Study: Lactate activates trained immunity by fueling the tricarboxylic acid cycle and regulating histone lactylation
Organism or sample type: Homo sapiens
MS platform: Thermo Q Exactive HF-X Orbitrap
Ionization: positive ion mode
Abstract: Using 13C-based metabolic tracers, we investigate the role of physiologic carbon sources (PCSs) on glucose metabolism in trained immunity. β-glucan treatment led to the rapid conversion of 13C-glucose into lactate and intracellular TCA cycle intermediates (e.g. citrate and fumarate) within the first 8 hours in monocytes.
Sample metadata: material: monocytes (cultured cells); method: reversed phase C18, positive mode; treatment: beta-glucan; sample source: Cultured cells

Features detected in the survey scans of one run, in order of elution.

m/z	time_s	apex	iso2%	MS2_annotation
808.5678	589	1.9e6	-
892.5300	589	1.3e6	-
838.5227	589	5.6e5	-
806.5686	589	4.8e5	-
854.5156	589	4.6e5	-
906.2579	589	4.4e5	76
644.5604	589	4.3e5	-
667.4413	589	4.3e5	-
836.5054	589	4.2e5	-
908.5250	589	4.0e5	-
664.4179	589	4.0e5	-
852.4998	589	3.2e5	-
866.5153	589	3.2e5	-
856.5308	589	3.1e5	-
716.4102	589	3.0e5	-
770.4566	589	3.0e5	-
702.3942	589	2.9e5	-
844.5290	589	2.7e5	-
804.6245	589	2.6e5	-
782.5675	589	2.3e5	-
810.4904	589	2.3e5	-
816.5384	589	2.2e5	-
822.5985	589	2.2e5	-
860.6118	590	9.2e6	-
784.5810	590	6.1e6	11	C42H84NNaO8P+
781.6178	590	4.8e6	11	C43H87N2O6P [M+Na]+
772.6196	590	2.6e6	13	PC O-36:2, C44H86NO7P [M+H]+
880.5681	590	2.0e6	-
884.6121	590	1.8e6	16	C50H88NNaO8P+
646.3681	590	1.8e6	-
830.5511	590	1.7e6	-	C42H82NNaO11P+
794.6016	590	1.7e6	-	C44H86NNaO7P+
660.3841	590	1.5e6	-
894.5461	590	1.3e6	-
708.4198	590	8.3e5	-
834.5839	590	5.7e5	-
844.6167	590	4.2e5	-
718.4263	590	4.0e5	-
686.5698	590	3.8e5	-
704.4103	590	3.7e5	-
690.3941	590	3.5e5	-
904.5554	590	3.2e5	-
936.5570	590	3.1e5	-
890.5139	590	3.1e5	-
644.3904	590	3.0e5	-
916.5310	590	2.8e5	-
834.4905	590	2.8e5	-
702.4325	590	2.7e5	-
916.5896	590	2.5e5	-
918.5463	590	2.5e5	-
906.5073	590	2.5e5	-
728.4479	590	2.4e5	-
674.4001	590	2.3e5	-
934.5405	590	2.1e5	-
963.6387	592	1.5e7	-	C46H97N2O14P2+
662.3997	592	3.4e6	-
686.4374	592	1.7e6	-
688.4534	592	1.6e6	-
676.4151	592	1.1e6	-
658.4053	592	4.7e5	-
696.4429	592	4.6e5	-
720.4432	592	4.5e5	-
690.4323	592	2.1e5	-
1047.7321	593	7.7e7	13	C52H109N2O14P2+
1005.6861	593	8.2e6	-
1027.6690	593	1.7e6	-
813.5115	593	7.9e5	-
809.0336	595	2.0e5	-
650.4378	597	7.7e5	-
650.4017	597	6.6e5	-	C32H61NO10P+
700.4530	597	3.8e5	-
758.4563	597	2.2e5	-
878.5502	599	4.3e6	-
856.5666	599	4.0e6	-
696.4191	599	2.9e6	-
674.4369	599	2.8e6	-
884.5392	599	2.8e6	-
784.5816	599	2.6e6	-	C42H84NNaO8P+
860.6115	599	1.8e6	-
781.6179	599	1.3e6	-	C43H87N2O6P [M+Na]+
840.5351	599	1.0e6	-
794.6007	599	1.0e6	-
676.4538	599	1.0e6	-
698.4365	599	8.7e5	-
900.5348	599	7.2e5	-
788.5803	599	6.9e5	14
832.5670	599	6.5e5	-
894.5830	599	6.3e5	-
810.5508	599	6.1e5	-
914.5734	599	5.2e5	-
810.5597	599	4.8e5	-
822.5818	599	4.5e5	-
884.6120	599	4.4e5	-
888.6464	599	3.4e5	-
820.6186	599	3.2e5	-
656.3892	599	2.9e5	-
908.5609	599	2.8e5	-
653.5489	599	2.3e5	-
938.5720	599	2.3e5	-
664.4532	599	1.9e5	-
810.5955	600	1.0e8	13
874.5171	600	8.4e5	-
892.5287	600	8.3e5	-
882.5234	600	5.8e5	-
726.4691	600	5.4e5	-
844.5652	600	5.0e5	-
912.5564	600	4.4e5	-
872.6125	600	4.3e5	-
918.5451	600	3.9e5	-
646.4064	600	3.9e5	-
818.4935	600	3.6e5	-
936.5551	600	3.2e5	-
670.5753	600	2.9e5	-
890.5720	600	2.4e5	-
788.5587	600	2.1e5	-
848.5963	600	2.0e5	-
684.4211	600	2.0e5	-
934.5392	600	1.9e5	-
788.6137	602	1.4e8	13	PC 36:1, C44H86NO8P [M+H]+
785.6518	602	6.4e6	14	SM 40:2;O2, C45H89N2O6P [M+H]+
854.5512	602	4.3e6	-
876.5338	602	3.7e6	-
807.6329	602	3.2e6	14
686.5696	602	2.6e6	11	C43H76NO5+
852.5347	602	2.2e6	-
691.5251	602	1.6e6	12
814.5569	602	1.6e6	-
820.5087	602	1.4e6	-
798.5257	602	1.4e6	-
898.5780	602	1.4e6	-
688.4527	602	1.3e6	-
710.4349	602	1.3e6	-
828.5341	602	1.1e6	-
850.5182	602	1.0e6	-
920.5609	602	9.7e5	-
896.5620	602	9.3e5	-
794.6219	602	9.1e5	12
850.6291	602	7.7e5	16
810.6402	602	6.5e5	-
834.5996	602	6.0e5	-
922.5756	602	5.9e5	-
826.5701	602	5.6e5	-
812.5053	602	5.0e5	-
856.5298	602	4.5e5	-
728.4846	602	4.4e5	-
816.0743	602	4.4e5	-
789.5730	602	4.1e5	-
811.0978	602	4.0e5	-
750.4661	602	3.9e5	-
712.4531	602	3.9e5	-
895.5501	602	3.7e5	-
794.4944	602	3.4e5	-
834.4882	602	3.3e5	-
858.5459	602	2.7e5	-
798.4888	602	2.7e5	-
886.6289	602	2.6e5	-
675.5300	602	2.6e5	-
669.5446	602	2.4e5	-
866.5502	602	2.2e5	-
739.6043	604	1.5e7	-
870.5825	604	1.7e6	-
892.5654	604	1.2e6	13
830.5520	604	1.2e6	-
838.5206	604	7.4e5	-
834.5252	604	6.8e5	-
868.5654	604	5.6e5	-
742.6110	604	4.5e5	-
874.5783	604	4.3e5	-
825.5456	604	4.0e5	-
846.5816	604	3.5e5	-
826.6301	604	2.4e5	-
780.5827	604	2.2e5	-
756.4794	604	2.0e5	-
672.4219	605	3.6e5	-
874.5360	605	2.8e5	-
714.4689	607	9.7e5	-	C38H69NO9P+
716.4852	607	7.0e5	-
736.4511	607	4.3e5	-
738.4682	607	3.4e5	-
774.5268	608	2.9e5	-
884.5985	610	3.1e6	15
790.5574	610	3.0e6	12
906.5810	610	1.8e6	16
812.5405	610	1.7e6	-
860.5962	610	7.9e5	14
842.5514	610	6.8e5	-
766.4999	610	6.7e5	-
864.5338	610	2.3e5	-
801.5507	612	7.0e6	15	Irganox 3114, C48H69N3O6 [M+NH4]+
811.6669	612	5.5e6	14	SM 42:3;O2, C47H91N2O6P [M+H]+
788.5433	612	1.9e6	-
816.5728	612	1.9e6	-
810.5254	612	8.4e5	-
796.5103	612	7.9e5	-
728.4847	612	6.8e5	-
808.5124	612	2.8e5	-
750.4659	612	2.6e5	-
872.5946	612	2.6e5	-
850.6126	612	2.4e5	-
894.5621	612	2.1e5	-
